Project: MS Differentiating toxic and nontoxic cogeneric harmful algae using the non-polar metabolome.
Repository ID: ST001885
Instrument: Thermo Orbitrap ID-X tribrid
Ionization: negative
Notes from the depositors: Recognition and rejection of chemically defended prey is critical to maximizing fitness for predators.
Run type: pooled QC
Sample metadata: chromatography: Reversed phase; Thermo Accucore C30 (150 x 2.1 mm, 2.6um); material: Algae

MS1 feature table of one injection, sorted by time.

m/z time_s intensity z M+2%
1699.092 319 1.7e5 1 -
1027.494 319 1.4e5 - -
773.499 319 1.1e5 1 -
971.522 319 2.6e5 - -
173.436 319 2.0e5 - -
1132.826 319 1.8e5 1 -
1382.771 319 1.4e5 1 -
1725.109 320 5.1e5 1 92
801.565 320 1.5e5 1 -
1090.508 320 1.4e5 - -
1837.065 320 2.7e5 - -
705.512 320 2.3e5 1 -
1069.666 320 2.0e5 - -
212.911 320 1.2e5 - -
1878.056 321 1.8e5 - -
1517.059 321 1.5e5 1 84
1479.043 321 1.5e5 1 94
884.564 322 3.2e5 1 -
722.503 322 2.1e5 1 -
819.586 322 1.6e5 - -
1354.006 323 4.6e5 1 44
173.435 323 2.0e5 - -
598.497 323 1.9e5 - -
787.552 323 1.7e5 1 -
1403.848 323 1.2e5 1 -
900.658 323 7.0e5 1 14
800.626 323 4.8e5 1 -
1879.058 323 3.3e5 1 62
694.563 323 2.6e5 1 -
667.515 323 2.4e5 1 -
719.656 323 2.1e5 - -
676.513 323 1.9e5 - -
1380.005 323 1.9e5 1 63
621.582 323 1.6e5 - -
694.524 323 1.6e5 - -
560.481 323 1.6e5 - -
923.507 323 1.4e5 - -
1353.010 323 1.3e5 - -
712.506 323 1.2e5 - -
156.066 323 1.1e5 - -
843.489 323 1.1e5 - -
1326.013 324 5.6e5 1 46
905.652 324 3.7e5 1 31
775.558 324 3.6e5 1 -
1060.496 324 1.3e5 - -
1496.042 324 1.1e5 - -
799.482 324 5.7e5 1 16
796.503 324 2.4e5 - -
924.512 324 1.6e5 1 -
1121.934 324 1.5e5 1 -
929.493 324 1.3e5 1 -
616.507 324 1.2e5 - -
971.665 324 1.2e5 1 -
580.531 324 1.1e5 - -
1894.050 325 5.4e5 1 -
481.427 325 5.2e5 1 -
1849.045 325 1.4e5 - -
947.678 325 1.3e5 1 -
1405.952 325 1.2e5 1 70
255.233 325 1.1e5 - -
1037.511 325 7.2e5 1 25
827.589 325 6.6e5 1 17
991.505 325 4.8e5 1 28
1083.501 325 2.7e5 1 -
1059.493 325 1.8e5 - -
649.614 325 1.1e5 - -
959.496 326 4.1e5 1 52
897.662 326 1.8e5 1 -
1275.890 326 1.7e5 1 60
170.833 326 1.4e5 - -
507.443 326 1.4e5 - -
691.501 326 1.4e5 - -
168.836 326 1.3e5 - -
923.517 326 1.2e5 - -
869.561 326 6.0e5 1 -
915.552 326 2.5e5 1 -
172.830 326 1.5e5 - -
986.540 326 1.4e5 1 -
818.564 326 1.3e5 - -
791.545 327 5.8e5 1 27
691.599 327 5.4e5 1 18
913.534 327 4.6e5 1 -
1352.028 327 3.2e5 1 43
858.595 327 1.7e5 1 -
1008.869 327 1.4e5 - -
1007.866 327 1.2e5 - -
1157.752 327 1.2e5 - -
1378.044 328 3.2e5 1 47
1634.068 328 1.7e5 1 -
1609.055 328 1.3e5 - -
1041.582 328 2.6e5 1 26
1033.881 328 2.5e5 1 41
1380.021 328 2.0e5 1 37
159.975 328 2.0e5 - -
1305.900 328 1.4e5 1 -
981.523 328 1.4e5 - -
735.589 328 1.2e5 - -
825.498 329 4.9e5 1 21
467.284 329 3.8e5 - -
367.358 329 2.2e5 - -
1406.027 329 1.1e5 1 -
577.520 329 1.1e5 - -
717.615 329 5.6e5 1 17
633.557 329 3.6e5 1 -
293.176 329 3.3e5 - -
1273.873 329 3.0e5 1 -
887.626 329 1.4e5 1 -
1618.037 329 1.2e5 1 -
537.490 329 1.1e5 - -
1406.036 330 2.2e5 1 47
761.605 330 1.0e5 - -
823.515 330 3.0e5 1 -
707.656 330 1.3e5 1 -
881.575 331 6.6e5 1 23
827.539 331 4.8e5 1 26
248.961 331 2.8e5 - -
239.060 331 2.4e5 - -
880.578 331 2.2e5 - -
605.587 331 1.4e5 - -
345.104 331 1.8e5 - -
595.541 331 1.4e5 1 -
858.548 332 1.1e5 1 -
951.545 333 2.0e5 - -
952.549 333 2.5e5 1 -
694.563 334 2.1e5 1 -
212.911 334 1.1e5 - -
884.564 334 5.4e5 1 13
1009.555 335 1.8e5 1 -
799.582 335 1.2e5 1 -
697.468 335 5.7e5 1 -
802.569 335 4.3e5 - -
299.099 335 3.5e5 - -
696.472 335 1.4e5 - -
691.500 336 5.6e5 1 -
789.565 336 4.1e5 1 -
645.495 336 2.2e5 - -
719.594 336 1.9e5 1 -
192.989 336 1.4e5 - -
757.562 336 1.1e5 - -
1153.943 336 6.2e5 1 24
787.594 336 2.8e5 1 -
745.610 336 1.9e5 1 -
1179.941 336 1.7e5 1 -
1152.946 336 1.6e5 - -
291.008 336 1.5e5 - -
1018.513 337 3.1e5 1 -
585.473 337 1.9e5 1 -
899.533 337 1.2e5 1 -
1088.664 338 1.9e5 1 -
1179.958 338 2.7e5 1 36
610.541 338 1.6e5 1 -
1011.571 338 1.2e5 1 -
535.474 339 1.4e5 1 -
1860.380 339 2.7e5 1 104
881.652 339 1.4e5 1 -
997.693 339 1.1e5 1 -
611.489 340 4.3e5 1 -
942.660 340 3.0e5 1 31
1121.695 340 1.9e5 1 -
805.620 340 1.7e5 - -
1006.003 340 5.3e5 1 27
1205.975 340 4.1e5 1 34
1231.974 340 2.0e5 1 28
593.487 340 1.7e5 1 -
437.023 340 1.4e5 - -
981.524 340 1.3e5 1 -
759.626 341 1.8e5 1 -
970.562 341 1.4e5 - -
737.536 341 1.2e5 - -
847.646 341 1.1e5 - -
745.578 341 2.1e5 1 -
781.543 341 1.2e5 1 -
165.041 342 7.1e5 - -
515.472 342 3.6e5 1 38
595.542 342 2.1e5 1 -
691.599 342 2.0e5 1 -
224.028 342 1.5e5 - -
807.578 342 1.4e5 - -
751.584 342 1.3e5 - -
1045.666 343 5.3e5 1 27
639.477 343 3.2e5 1 -
314.078 343 3.2e5 - -
663.629 343 2.4e5 1 -
240.060 343 2.3e5 - -
297.047 343 2.1e5 - -
951.235 343 2.0e5 1 56
387.097 343 1.6e5 - -
564.408 343 1.2e5 - -
542.492 343 1.2e5 - -
401.005 343 1.1e5 - -
565.405 343 2.3e5 1 -
591.404 343 1.6e5 - -
1025.253 343 1.2e5 1 73
241.011 343 1.1e5 - -
1239.281 344 6.1e5 1 50
1237.283 344 4.5e5 1 -
1264.301 344 1.8e5 1 86
767.571 344 1.3e5 - -
845.588 344 1.1e5 - -
777.600 344 5.7e5 1 -
173.436 344 1.9e5 - -
705.512 344 1.3e5 - -
1361.288 345 6.3e5 1 -
815.589 345 1.9e5 1 -
731.528 345 1.6e5 1 -
723.484 345 1.4e5 - -
1832.050 345 4.2e5 1 -
1898.087 345 1.4e5 - -
973.512 346 6.9e5 1 38
961.496 346 1.3e5 1 -
891.578 346 1.3e5 - -
895.504 346 1.2e5 - -
691.501 346 1.2e5 - -
1000.529 346 2.8e5 1 -
1080.557 346 1.6e5 1 -
1896.084 346 1.1e5 1 -
1095.523 347 1.6e5 1 -
705.579 347 3.3e5 1 -
1119.515 347 2.9e5 1 37
628.552 347 1.6e5 1 -
1115.540 347 1.4e5 1 -
1083.533 347 1.1e5 1 -
841.605 349 2.4e5 1 28
1549.084 349 1.7e5 1 79
724.519 350 7.2e5 1 11
678.529 350 5.3e5 1 -
988.710 350 2.4e5 1 19
804.576 350 5.3e5 1 15
600.512 350 2.4e5 1 31
789.565 350 1.9e5 1 -
921.503 351 2.3e5 1 -
748.503 351 2.3e5 - -
749.605 351 1.6e5 1 -
1293.298 351 1.2e5 1 72
967.509 351 3.6e5 1 -
1576.048 352 1.7e5 1 65
796.540 352 1.4e5 1 -
750.550 352 1.1e5 1 -
680.515 352 6.0e5 - -
682.562 352 5.4e5 1 10
775.621 352 1.6e5 1 -
1258.005 353 3.7e5 1 33
551.517 353 2.9e5 1 -
672.534 354 1.2e5 - -
953.529 354 1.2e5 - -
729.510 354 1.2e5 - -
838.307 354 4.0e5 1 -
159.975 354 2.0e5 - -
1123.710 354 1.3e5 1 -
999.697 354 1.3e5 1 -
777.600 355 1.1e5 1 -
775.515 355 1.2e5 - -
173.436 355 1.1e5 - -
830.592 356 3.0e5 1 -
707.527 356 2.9e5 1 -
1382.749 356 1.4e5 1 46
1346.750 357 3.2e5 1 32
1368.731 357 1.9e5 1 20
323.013 358 1.6e5 - -
709.562 358 1.5e5 1 -
997.555 359 1.9e5 1 -
259.002 359 1.6e5 - -
977.490 359 1.3e5 1 -
1255.702 360 2.4e5 1 31
1145.731 360 1.1e5 1 -
633.619 360 3.3e5 - -
817.657 360 2.4e5 1 -
731.528 360 1.4e5 1 -
663.629 361 1.8e5 - -
647.634 361 1.2e5 1 -
717.548 362 6.6e5 1 13
667.515 362 2.1e5 1 -
634.622 362 1.5e5 1 -
241.011 362 1.2e5 - -
785.536 362 2.6e5 1 -
1063.563 362 1.8e5 1 35
308.998 362 1.4e5 - -
419.032 362 1.2e5 - -
716.552 363 1.9e5 - -
998.577 363 1.9e5 - -
355.019 363 1.5e5 - -
1422.292 363 1.3e5 1 69
1375.301 363 1.3e5 1 103
345.104 364 2.0e5 - -
239.060 364 1.6e5 - -
719.594 365 3.1e5 1 -
1147.713 366 4.5e5 1 33
313.079 366 2.0e5 - -
791.616 366 1.8e5 1 -
945.647 366 1.5e5 1 -
212.911 366 1.4e5 - -
341.145 366 1.1e5 - -
248.961 366 3.2e5 - -
593.082 366 1.2e5 - -
299.099 367 3.6e5 - -
223.029 367 1.2e5 - -
681.512 367 5.9e5 1 10
655.496 367 4.4e5 1 -
397.889 367 1.2e5 - -
629.547 368 3.9e5 1 -
693.531 368 3.6e5 1 13
883.667 368 3.1e5 1 -
1180.117 368 2.4e5 1 -
566.551 368 2.3e5 1 -
638.553 368 2.3e5 - -
640.549 368 1.4e5 - -
654.500 368 1.2e5 - -
670.563 368 1.1e5 - -
723.484 369 2.1e5 1 -
1018.512 369 1.9e5 1 -
752.531 369 1.4e5 1 -
762.548 369 1.3e5 - -
919.631 369 1.1e5 1 -
898.579 369 1.1e5 1 -
724.539 369 2.2e5 1 -
749.499 370 1.9e5 1 -
677.545 370 1.5e5 - -
818.592 370 6.1e5 1 14
1143.571 370 1.1e5 - -
1001.543 371 4.4e5 1 48
1576.131 371 2.8e5 1 88
1963.152 371 2.6e5 1 75
723.535 371 2.6e5 - -
1566.967 371 1.4e5 - -
1161.562 371 1.2e5 1 -
231.932 371 1.1e5 - -
1082.560 371 3.5e5 1 -
1147.546 371 3.3e5 1 27
997.584 371 2.7e5 1 -
1028.561 371 1.9e5 1 -
1215.534 371 1.2e5 - -
696.578 372 6.4e5 1 9
1431.879 372 3.8e5 1 42
1962.152 372 1.4e5 - -
1952.147 372 1.1e5 1 -
1396.766 372 5.5e5 1 35
933.683 372 5.3e5 1 20
810.556 372 2.6e5 1 -
764.566 372 1.9e5 - -
707.527 372 1.6e5 1 -
1418.748 372 1.4e5 1 48
697.879 372 1.4e5 - -
1124.557 372 1.1e5 - -
1334.750 373 1.5e5 1 -
1097.731 374 1.4e5 1 -
954.705 375 3.9e5 1 22
1311.302 375 3.2e5 - -
1338.319 375 1.6e5 1 103
239.060 375 6.9e5 - -
165.041 375 5.1e5 - -
223.029 375 5.0e5 - -
1312.302 375 4.7e5 1 82
935.519 375 3.7e5 1 20
881.508 375 3.5e5 1 22
1014.726 375 3.5e5 1 25
1266.793 375 2.6e5 1 35
314.078 375 2.0e5 - -
959.699 375 1.8e5 1 -
1347.326 375 1.8e5 1 -
387.097 375 1.7e5 - -
1025.254 375 1.4e5 1 -
173.435 376 1.4e5 - -
226.995 376 1.2e5 - -
996.676 377 2.8e5 1 21
1958.067 378 1.4e5 - -
771.615 379 1.2e5 - -
1929.982 379 6.5e5 1 -
1101.468 379 4.5e5 1 45
992.488 379 4.0e5 1 11
1945.976 379 2.1e5 1 -
1471.347 379 1.2e5 1 91
825.531 380 4.3e5 1 -
1656.030 380 2.2e5 1 -
977.462 380 2.0e5 1 67
827.514 380 1.9e5 1 -
1071.473 380 1.5e5 1 52
791.616 380 1.4e5 1 -
993.704 380 1.1e5 - -
1369.316 380 1.5e5 1 60
173.436 380 1.3e5 - -
1123.465 380 1.1e5 1 -
1367.317 380 1.1e5 - -
756.547 381 2.4e5 - -
774.634 381 1.2e5 - -
1123.713 381 2.9e5 1 28
1368.318 382 1.4e5 - -
1481.894 382 1.6e5 1 50
423.007 382 1.5e5 - -
731.528 382 1.1e5 1 -
1281.831 383 3.3e5 1 28
818.592 383 1.7e5 1 -
487.020 383 1.4e5 - -
1954.063 383 1.3e5 1 -
1348.765 383 1.3e5 1 47
813.598 383 1.1e5 - -
1147.746 384 5.4e5 1 31
1031.439 384 2.6e5 - -
1033.438 384 2.7e5 1 -
773.630 384 2.2e5 - -
1004.543 384 1.5e5 - -
